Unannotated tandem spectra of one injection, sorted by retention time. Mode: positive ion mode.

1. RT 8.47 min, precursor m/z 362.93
125.48:27 158.96:100 196.12:21 223.16:19 226.96:85 301.90:25 361.24:33

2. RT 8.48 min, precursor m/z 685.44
46.51:20 162.95:20 207.06:21 261.14:21 664.12:22 683.54:23 685.44:100 685.54:31 685.56:36 685.58:27

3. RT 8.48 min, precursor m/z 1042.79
158.97:29 226.95:100 241.93:25 294.94:27 362.93:84 377.13:24 430.92:67 498.92:32 566.92:33 577.77:26

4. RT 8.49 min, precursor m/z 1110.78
145.67:27 226.95:100 362.93:41 430.91:61 473.24:26 498.89:24 566.89:29 658.35:26 773.75:25 891.03:38

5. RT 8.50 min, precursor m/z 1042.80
77.32:28 158.96:43 173.02:30 226.95:97 362.93:27 430.92:100 469.23:27 498.91:31 558.42:27 566.89:34

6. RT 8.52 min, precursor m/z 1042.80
65.42:22 226.95:100 362.92:70 363.93:28 430.92:58 466.24:28 498.90:53 502.28:23 623.82:23 704.38:24

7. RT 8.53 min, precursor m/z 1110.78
135.01:23 223.09:24 226.95:100 362.93:37 430.91:77 432.92:22 498.91:21 566.88:29 637.27:26 814.75:21

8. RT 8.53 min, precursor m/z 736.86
111.96:26 151.15:29 207.08:27 226.95:100 367.25:27 528.79:27 547.33:26 648.41:26 661.58:29 736.50:26

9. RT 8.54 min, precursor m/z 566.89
67.03:20 145.99:21 158.93:23 158.96:100 162.94:29 184.89:27 226.95:92 286.16:22 465.42:22 563.73:21

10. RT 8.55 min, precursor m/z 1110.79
104.56:23 109.47:18 195.11:18 226.95:100 257.64:18 294.96:20 361.50:20 362.93:29 430.91:35 566.89:21

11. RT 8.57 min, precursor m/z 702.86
90.98:18 132.99:16 158.96:100 165.21:15 226.95:97 411.76:16 644.54:18 658.09:15 659.28:24 671.19:17

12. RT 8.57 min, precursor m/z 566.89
158.96:75 179.06:25 203.51:28 226.95:100 252.89:28 298.03:22 410.93:29 412.72:28 449.23:27 566.72:25

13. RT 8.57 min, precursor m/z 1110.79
86.46:23 226.95:100 226.99:37 430.91:98 498.90:24 498.96:21 499.90:33 658.16:21 864.20:24 1006.61:22

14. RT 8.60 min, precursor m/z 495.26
133.10:19 158.96:100 175.43:22 224.91:21 226.95:46 285.10:22 363.20:20 392.16:20 492.76:21 495.27:23

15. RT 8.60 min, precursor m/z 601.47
158.95:40 162.94:39 247.11:36 377.19:40 379.73:35 574.79:40 598.39:51 598.90:34 599.39:33 601.46:100

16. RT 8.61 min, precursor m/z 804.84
158.96:44 198.99:27 226.95:100 312.90:30 352.84:30 362.94:40 388.86:28 446.81:32 502.96:31 782.96:28

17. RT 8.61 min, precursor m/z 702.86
55.91:11 107.11:10 124.47:12 158.96:79 226.95:100 255.16:15 362.92:12 430.90:11 517.37:12 700.45:13

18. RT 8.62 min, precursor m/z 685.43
226.95:29 351.15:20 549.05:20 599.53:21 648.96:21 665.73:21 681.76:25 683.12:20 685.43:100 685.58:25

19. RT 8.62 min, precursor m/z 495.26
158.96:100 169.19:34 177.06:35 226.95:52 237.10:26 293.16:30 331.20:24 362.53:29 463.26:28 495.27:25

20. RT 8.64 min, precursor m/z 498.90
47.93:35 90.98:32 128.25:33 144.93:29 158.97:100 172.79:30 226.96:39 298.91:29 395.54:34 497.37:27

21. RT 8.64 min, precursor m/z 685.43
311.83:18 364.97:19 499.19:19 609.04:22 670.81:22 683.17:19 683.51:24 683.62:22 685.43:100 685.60:29

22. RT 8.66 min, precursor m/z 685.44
226.96:12 251.09:10 424.28:9 485.70:10 650.42:17 664.12:12 682.79:9 683.42:17 683.59:13 685.43:100

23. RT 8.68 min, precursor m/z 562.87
49.01:15 64.50:14 82.51:14 158.96:60 221.11:13 226.95:100 253.02:17 494.30:15 561.00:22 561.34:18

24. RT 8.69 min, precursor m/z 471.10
109.45:29 116.05:33 132.99:19 134.00:21 172.11:100 173.12:33 197.61:26 237.11:27 370.98:21 469.37:39

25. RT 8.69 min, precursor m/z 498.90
158.96:40 184.92:27 226.94:100 227.95:29 228.99:29 239.86:25 270.91:27 298.91:26 496.33:28 497.32:30

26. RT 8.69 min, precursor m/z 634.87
158.96:43 215.68:16 226.95:100 295.09:15 298.95:17 421.31:16 428.96:16 615.42:15 632.44:33 632.93:31

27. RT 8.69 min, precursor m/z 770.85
158.96:49 161.65:14 171.00:16 190.06:17 226.95:100 227.96:26 263.16:15 362.93:21 547.00:14 681.35:14

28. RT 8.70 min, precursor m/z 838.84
107.57:15 158.96:78 226.95:100 294.94:32 315.14:19 362.93:74 430.91:38 474.96:15 615.50:16 839.08:15

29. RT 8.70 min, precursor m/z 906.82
134.60:14 158.89:17 226.95:100 294.94:23 294.98:15 362.92:65 372.86:15 430.92:17 498.89:16 833.05:15

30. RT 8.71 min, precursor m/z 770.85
100.07:9 158.96:22 226.95:100 227.97:13 294.94:15 362.93:8 430.91:14 553.88:8 712.63:11 754.57:8

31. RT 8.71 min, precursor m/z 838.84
113.50:10 135.00:12 141.46:9 158.96:13 226.95:100 294.94:14 362.92:32 381.19:10 381.30:10 430.91:25

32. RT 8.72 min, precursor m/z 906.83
110.05:11 135.00:11 158.96:23 226.95:100 283.27:13 294.94:14 305.14:10 362.93:33 430.90:15 569.43:11

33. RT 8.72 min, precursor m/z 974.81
78.15:23 158.96:30 216.92:22 226.95:100 227.74:20 295.93:19 362.93:42 416.14:22 430.91:34 498.90:26

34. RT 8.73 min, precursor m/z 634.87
69.59:18 90.98:22 158.96:76 226.95:100 307.21:19 362.93:21 593.03:19 610.11:21 632.44:20 632.92:22

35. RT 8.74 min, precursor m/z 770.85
158.97:71 226.95:100 233.12:23 284.59:29 297.00:29 324.31:25 362.93:42 430.91:25 767.68:26 770.68:23

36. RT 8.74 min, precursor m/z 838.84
158.96:23 226.95:100 228.00:9 238.11:8 333.00:9 362.93:20 437.18:9 601.47:8 806.01:9 838.50:8

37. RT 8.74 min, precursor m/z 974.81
158.96:55 159.00:20 184.53:19 226.95:100 291.11:20 294.94:24 362.92:49 366.90:20 430.92:32 498.90:24

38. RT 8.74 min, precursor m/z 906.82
90.98:19 154.45:10 158.96:40 211.00:10 217.61:10 226.95:100 362.92:41 430.92:24 737.49:10 906.73:15

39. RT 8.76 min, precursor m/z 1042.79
68.69:17 226.95:100 294.94:19 362.93:25 430.91:40 431.91:35 498.90:19 623.40:18 638.84:17 904.60:17

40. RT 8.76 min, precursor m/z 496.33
53.92:19 91.70:20 158.96:100 165.09:23 226.95:36 339.21:19 363.19:24 394.41:23 462.39:25 493.31:25

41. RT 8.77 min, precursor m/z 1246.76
226.95:100 362.93:25 449.10:26 510.09:26 566.89:50 634.88:29 702.88:24 759.32:26 840.85:23 1196.85:24

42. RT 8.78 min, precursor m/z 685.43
345.02:8 486.97:9 541.49:10 625.55:12 669.19:10 683.44:10 683.63:11 685.44:100 685.52:16 685.59:9

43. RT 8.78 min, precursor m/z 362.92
111.81:18 114.16:21 154.09:19 158.97:100 193.08:16 226.95:24 293.17:29 304.21:22 361.23:14 363.20:21

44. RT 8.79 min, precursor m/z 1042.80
75.71:27 113.88:21 226.95:100 362.93:32 363.93:34 430.91:57 431.04:22 463.72:22 498.90:42 634.89:24

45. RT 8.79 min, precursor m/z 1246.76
50.15:24 226.95:100 353.26:27 362.93:28 363.94:22 430.91:27 431.92:24 447.90:24 704.54:30 770.85:28

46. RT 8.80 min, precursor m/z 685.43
139.07:7 212.10:6 616.36:6 624.42:6 682.78:7 683.13:9 683.63:10 685.43:100 685.62:11 685.68:11

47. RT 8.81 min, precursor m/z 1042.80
90.98:21 192.30:21 226.95:100 226.99:26 362.93:94 376.20:21 430.92:44 438.02:28 498.90:47 577.01:23

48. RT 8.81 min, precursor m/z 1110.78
158.96:18 158.99:13 226.95:100 227.96:13 294.94:22 362.92:29 364.96:13 430.92:33 498.91:16 578.50:12

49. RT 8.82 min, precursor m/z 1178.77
127.87:31 158.97:24 226.95:100 227.95:35 242.93:27 362.92:47 388.86:24 430.91:37 566.88:42 702.86:25

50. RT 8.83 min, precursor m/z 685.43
379.21:9 646.37:9 667.45:10 675.65:13 683.56:9 683.58:12 683.60:10 683.62:10 685.43:100 685.65:10

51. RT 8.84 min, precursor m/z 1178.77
158.96:33 226.95:100 233.08:30 316.21:29 362.92:78 386.06:29 430.92:50 515.88:30 517.38:30 619.90:31

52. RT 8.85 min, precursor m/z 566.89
109.10:23 144.56:23 158.96:90 162.94:28 226.95:100 285.14:21 564.38:25 565.37:22 566.73:24 567.06:23

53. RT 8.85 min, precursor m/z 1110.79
133.02:25 158.97:20 201.95:21 226.95:100 242.93:27 298.91:21 362.92:50 430.91:89 685.52:20 735.48:19

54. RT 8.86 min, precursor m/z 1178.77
80.89:27 226.95:100 362.93:37 430.92:31 431.34:24 442.06:26 483.36:25 702.88:26 828.25:24 1054.74:24

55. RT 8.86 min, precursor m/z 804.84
226.95:100 234.19:20 270.95:21 333.10:22 334.85:20 412.90:27 475.25:20 498.90:21 626.57:20 693.94:20

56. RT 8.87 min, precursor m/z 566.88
59.40:12 90.97:13 112.08:13 135.61:14 148.02:12 158.96:57 226.95:100 233.92:13 299.91:12 371.17:13

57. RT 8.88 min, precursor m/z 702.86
158.96:21 162.94:10 205.00:9 226.95:100 227.97:9 228.95:12 362.94:11 617.03:9 665.47:10 700.47:9

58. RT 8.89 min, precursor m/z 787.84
122.10:63 158.96:86 226.95:79 242.92:100 287.20:44 534.82:41 756.00:44 758.00:41 764.83:41 786.19:41

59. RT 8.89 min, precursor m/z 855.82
93.70:31 158.97:44 226.95:100 226.99:31 301.22:30 437.32:34 508.43:34 853.59:30 855.54:31 855.69:31

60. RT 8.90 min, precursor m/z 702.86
158.96:67 226.95:100 301.21:9 413.25:9 646.55:10 673.76:9 681.11:9 687.56:9 699.95:10 701.04:12

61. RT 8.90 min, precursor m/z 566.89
128.49:11 158.97:71 159.97:15 215.23:11 226.95:100 227.96:15 230.93:20 305.17:11 366.92:20 391.36:11

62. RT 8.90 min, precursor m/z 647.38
183.26:40 189.08:32 226.96:31 276.19:32 277.14:32 385.22:32 456.34:32 612.92:40 645.55:32 647.39:100

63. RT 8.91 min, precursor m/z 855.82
106.92:21 158.96:27 158.99:21 226.95:100 267.13:19 378.91:21 579.79:19 625.54:21 809.54:20 855.57:28

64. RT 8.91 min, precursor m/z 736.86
106.95:27 158.96:51 193.09:30 226.95:100 230.92:25 290.16:27 310.83:25 398.89:26 718.79:28 722.69:33

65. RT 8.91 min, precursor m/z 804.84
67.13:21 158.97:62 226.95:100 279.18:23 368.84:22 430.91:25 465.20:25 557.05:24 802.83:23 802.88:26

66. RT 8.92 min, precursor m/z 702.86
158.96:54 225.30:9 226.95:100 362.93:9 406.83:11 430.90:9 586.37:9 665.92:9 699.98:9 700.47:10

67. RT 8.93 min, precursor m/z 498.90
107.61:28 158.97:66 162.95:33 225.11:29 226.95:100 230.93:26 298.91:46 342.27:31 463.27:31 464.65:26

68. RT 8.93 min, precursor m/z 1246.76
188.54:29 226.95:93 286.94:28 297.01:31 362.92:39 430.92:100 713.50:32 758.66:29 804.77:38 982.04:29

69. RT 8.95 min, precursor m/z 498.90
69.52:26 90.97:21 142.41:22 158.97:100 215.14:22 226.95:35 230.94:20 261.13:20 440.00:23 467.32:20

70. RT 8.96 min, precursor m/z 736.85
107.97:36 158.96:100 226.95:83 331.28:32 364.41:72 373.23:43 495.27:35 603.28:33 735.15:32 735.19:42

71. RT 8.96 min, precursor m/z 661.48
109.10:33 172.12:42 226.94:54 439.19:68 495.26:76 496.26:39 551.31:36 638.11:34 652.53:37 661.48:100

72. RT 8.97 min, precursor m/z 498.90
69.75:30 117.10:24 139.40:28 158.96:100 158.99:25 226.95:73 467.31:24 496.33:25 496.35:32 496.83:29

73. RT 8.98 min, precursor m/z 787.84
124.08:66 221.09:44 226.95:100 242.93:83 270.99:42 320.85:44 387.25:43 445.38:41 785.69:71 787.54:53

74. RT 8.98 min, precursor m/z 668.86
226.95:100 283.26:57 311.29:49 312.29:51 362.92:77 489.33:63 597.50:49 635.40:54 643.45:63 665.46:68

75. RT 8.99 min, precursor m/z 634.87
79.50:9 90.98:9 158.97:100 226.95:76 277.17:9 524.86:9 545.35:10 599.83:9 619.40:9 634.68:9

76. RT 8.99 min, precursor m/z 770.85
90.99:11 123.70:11 158.96:41 226.95:100 227.95:10 362.93:20 430.91:12 498.90:14 769.16:10 770.68:12

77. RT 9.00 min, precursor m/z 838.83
155.10:8 158.96:32 173.08:13 226.95:100 227.95:15 263.12:7 294.94:10 362.92:26 434.89:8 816.79:8

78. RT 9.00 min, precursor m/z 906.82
73.89:11 107.60:11 154.33:11 158.97:31 226.95:100 294.94:14 362.93:36 430.92:25 468.24:13 780.91:11

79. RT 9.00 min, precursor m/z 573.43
160.99:32 193.10:37 301.13:37 345.47:39 371.16:45 473.44:39 553.29:35 571.41:33 571.51:95 573.44:100

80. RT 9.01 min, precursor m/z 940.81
58.19:20 158.96:48 226.95:100 357.14:19 359.14:18 362.92:36 430.91:38 486.00:18 498.89:18 634.88:19

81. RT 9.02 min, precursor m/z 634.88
135.12:10 158.96:100 159.96:12 161.02:9 226.95:94 340.86:9 363.93:10 610.77:10 632.46:9 634.91:14

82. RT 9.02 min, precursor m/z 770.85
90.98:17 97.08:10 158.96:43 192.74:13 198.98:14 226.95:100 227.96:12 362.92:41 430.91:19 710.62:10

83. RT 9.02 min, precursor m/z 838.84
55.82:6 156.20:7 158.96:19 226.95:100 294.93:7 362.93:19 363.92:9 430.91:6 498.91:6 667.79:6

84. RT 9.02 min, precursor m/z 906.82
158.96:24 221.91:8 226.95:100 227.95:17 329.25:10 359.03:9 362.93:45 430.92:16 438.82:9 498.90:16

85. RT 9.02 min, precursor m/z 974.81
158.96:15 159.97:11 226.95:100 307.17:11 316.14:12 362.93:31 363.94:11 430.91:34 498.90:17 900.87:11

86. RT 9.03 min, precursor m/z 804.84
109.13:24 113.26:22 158.97:23 226.95:100 291.18:21 294.94:28 299.92:25 329.25:49 801.53:28 803.02:22

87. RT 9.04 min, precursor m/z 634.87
102.32:13 107.04:13 147.76:14 158.96:100 226.95:68 227.95:25 228.96:12 266.18:12 417.30:14 610.40:17

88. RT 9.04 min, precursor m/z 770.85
82.00:7 120.52:7 158.97:19 216.92:7 226.95:100 227.96:9 263.15:7 362.92:27 369.19:7 430.90:14

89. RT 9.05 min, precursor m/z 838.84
135.01:11 158.96:42 220.99:12 226.95:100 227.94:17 329.24:20 362.92:39 430.91:19 431.92:17 465.21:11

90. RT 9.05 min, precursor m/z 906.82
145.81:16 158.96:38 226.95:100 301.11:18 329.25:21 362.92:33 364.93:22 430.91:24 431.92:22 465.21:20

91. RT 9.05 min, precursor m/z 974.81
158.96:11 226.95:100 329.24:15 362.92:37 363.93:11 430.91:37 465.21:9 483.29:14 498.91:10 524.29:9

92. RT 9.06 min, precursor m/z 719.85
109.63:14 141.41:12 158.96:43 159.07:13 226.95:100 231.57:13 243.94:15 616.59:13 681.26:13 698.44:13

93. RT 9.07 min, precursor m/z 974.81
75.73:18 158.96:34 164.48:17 226.95:100 312.70:17 329.24:24 362.92:42 430.92:35 465.21:28 566.88:18

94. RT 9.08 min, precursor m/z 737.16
158.97:78 226.95:46 241.10:33 329.24:100 329.30:30 330.24:36 397.27:51 466.21:31 554.37:30 642.12:34

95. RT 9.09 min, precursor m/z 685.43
226.95:12 329.24:8 397.23:7 667.44:7 682.14:7 682.44:9 683.43:8 683.58:11 685.43:100 685.55:9

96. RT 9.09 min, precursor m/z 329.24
79.62:96 83.33:72 124.06:44 132.99:65 169.10:59 171.50:80 233.85:100 261.07:81 274.15:61 329.22:80

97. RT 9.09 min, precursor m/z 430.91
60.17:22 97.68:21 108.24:19 149.02:20 158.96:100 226.95:19 226.98:17 228.95:19 371.25:17 431.21:18

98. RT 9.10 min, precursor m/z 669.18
95.88:31 158.96:53 226.95:68 230.93:41 329.24:100 330.25:41 397.23:38 465.22:37 669.42:30 669.57:32

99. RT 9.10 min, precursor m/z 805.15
158.96:54 223.12:16 226.95:100 329.24:38 330.25:22 397.23:18 465.22:30 466.21:22 466.24:28 781.16:17

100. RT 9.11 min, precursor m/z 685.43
134.60:25 158.97:38 226.95:43 465.23:26 485.43:24 663.11:25 670.96:29 685.44:100 685.50:24 685.61:27

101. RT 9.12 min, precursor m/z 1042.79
156.60:15 158.96:20 226.95:100 294.94:22 329.24:18 362.92:41 430.91:64 432.93:18 498.89:29 566.88:18

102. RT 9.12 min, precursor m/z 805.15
158.96:34 158.98:23 159.97:22 226.95:100 329.24:55 330.25:29 338.02:21 362.92:30 362.97:28 465.22:27

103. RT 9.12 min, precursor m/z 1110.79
76.59:19 158.97:44 226.95:100 227.96:25 362.92:64 379.94:19 430.92:56 465.22:30 498.90:21 634.88:23

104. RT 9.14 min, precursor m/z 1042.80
158.97:10 226.95:100 294.93:11 362.93:30 430.91:33 465.21:10 498.95:8 566.89:14 568.95:8 634.87:12

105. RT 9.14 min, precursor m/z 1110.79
158.96:48 226.95:100 231.07:22 294.93:25 362.92:69 430.91:45 498.90:36 509.24:22 566.87:29 634.87:24

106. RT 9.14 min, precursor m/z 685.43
141.60:30 158.96:34 226.94:96 230.92:41 301.20:41 337.24:30 615.46:31 681.45:38 685.44:100 685.61:46

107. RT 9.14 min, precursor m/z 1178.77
158.96:37 226.95:100 335.43:18 362.93:49 397.24:20 430.91:48 498.90:33 566.88:35 634.89:22 702.87:27

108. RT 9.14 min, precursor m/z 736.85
158.96:33 159.00:27 226.95:100 227.96:26 329.24:74 434.90:38 465.22:28 502.87:36 718.23:31 737.17:29

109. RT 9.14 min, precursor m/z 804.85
158.96:29 185.75:15 226.95:100 267.11:17 311.14:16 329.25:43 362.93:34 397.24:16 466.22:18 785.48:19

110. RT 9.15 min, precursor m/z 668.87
156.65:38 158.96:100 226.95:61 227.95:53 229.01:34 311.30:38 330.26:40 401.14:34 635.41:35 666.78:36

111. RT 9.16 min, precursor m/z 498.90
47.62:25 144.94:36 158.96:100 162.94:29 226.95:61 230.92:23 298.92:25 328.79:17 411.27:17 496.34:17

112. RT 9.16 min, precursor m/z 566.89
90.98:16 121.92:9 135.01:8 137.06:8 149.53:8 158.96:90 226.95:100 227.95:12 403.28:10 564.36:12

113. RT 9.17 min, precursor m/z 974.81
158.96:13 172.81:6 184.79:6 226.95:100 362.92:34 430.91:29 431.91:12 498.89:12 566.89:9 795.23:7

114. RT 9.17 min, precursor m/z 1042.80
226.56:20 226.95:100 294.95:20 362.92:88 430.91:61 434.89:21 441.47:17 498.91:33 566.88:33 886.87:22

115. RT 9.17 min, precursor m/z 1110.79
158.96:21 226.95:100 227.95:21 227.99:16 294.94:15 362.93:44 430.92:51 431.91:18 498.90:36 702.86:16

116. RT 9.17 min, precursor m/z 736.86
63.57:12 71.16:12 90.98:16 108.01:13 135.11:16 138.02:13 158.96:33 226.95:100 329.24:23 362.93:25

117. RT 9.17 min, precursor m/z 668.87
90.99:20 158.96:68 172.52:18 226.95:100 329.24:17 330.24:18 342.93:18 362.92:19 493.87:17 666.80:20

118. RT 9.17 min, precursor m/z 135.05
91.06:46 106.06:100 107.06:40 120.08:37 121.09:75

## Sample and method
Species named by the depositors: Actinomyces
Mass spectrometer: maXis
Dataset: ICBG Stuffs Upload
Repository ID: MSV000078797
